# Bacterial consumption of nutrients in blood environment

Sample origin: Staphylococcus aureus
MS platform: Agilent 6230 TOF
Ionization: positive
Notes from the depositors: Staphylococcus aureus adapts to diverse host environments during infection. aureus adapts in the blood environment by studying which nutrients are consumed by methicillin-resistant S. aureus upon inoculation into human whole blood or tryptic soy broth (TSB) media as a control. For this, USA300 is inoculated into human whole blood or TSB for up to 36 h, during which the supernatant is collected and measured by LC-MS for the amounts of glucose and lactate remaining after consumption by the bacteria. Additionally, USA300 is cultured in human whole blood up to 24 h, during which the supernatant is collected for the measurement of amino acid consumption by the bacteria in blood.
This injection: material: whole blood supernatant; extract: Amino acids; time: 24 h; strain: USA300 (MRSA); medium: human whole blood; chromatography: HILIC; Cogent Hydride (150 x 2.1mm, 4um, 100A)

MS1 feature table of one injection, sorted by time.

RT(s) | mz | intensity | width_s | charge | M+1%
837 | 339.220 | 6.8e3 | 7 | - | -
838 | 293.146 | 1.7e4 | 10 | - | -
838 | 142.081 | 6.5e3 | 7 | - | -
838 | 192.101 | 6.5e3 | 9 | - | -
839 | 235.136 | 1.4e4 | 11 | - | -
839 | 238.117 | 9.1e3 | 46 | - | -
840 | 196.094 | 1.5e4 | 23 | - | -
840 | 232.107 | 8.5e3 | 59 | - | -
840 | 272.093 | 7.4e3 | 28 | - | -
841 | 158.968 | 9.2e3 | 21 | - | -
841 | 327.113 | 9.0e3 | 15 | - | -
841 | 191.062 | 6.9e3 | 45 | - | -
841 | 219.060 | 6.4e3 | 23 | - | -
842 | 192.055 | 8.9e3 | 32 | - | -
842 | 398.234 | 6.6e3 | 109 | - | -
843 | 279.147 | 1.3e4 | 8 | - | -
843 | 235.083 | 1.2e4 | 15 | - | -
843 | 327.119 | 8.8e3 | 10 | - | -
844 | 307.138 | 8.7e3 | 44 | - | -
844 | 288.113 | 7.7e3 | 38 | - | -
844 | 273.090 | 7.3e3 | 17 | - | -
844 | 142.078 | 7.0e3 | 24 | - | -
844 | 218.147 | 6.2e3 | 6 | - | -
845 | 280.177 | 7.2e3 | 10 | - | -
846 | 127.048 | 2.7e4 | 20 | - | -
846 | 123.016 | 1.6e4 | 32 | - | -
848 | 279.139 | 1.2e4 | 5 | - | -
848 | 262.099 | 9.6e3 | 17 | - | -
848 | 251.177 | 7.3e3 | 28 | - | -
849 | 171.093 | 1.4e4 | 18 | - | -
849 | 303.095 | 8.5e3 | 38 | - | -
849 | 291.109 | 6.4e3 | 17 | - | -
849 | 319.152 | 6.2e3 | 7 | - | -
850 | 322.191 | 1.6e4 | 16 | - | -
850 | 297.281 | 1.0e4 | 27 | - | -
851 | 215.120 | 2.1e4 | 111 | - | -
851 | 76.037 | 1.4e4 | 37 | - | -
852 | 241.112 | 3.1e4 | 11 | - | -
852 | 228.101 | 1.9e4 | 75 | - | -
852 | 351.186 | 8.2e3 | 20 | - | -
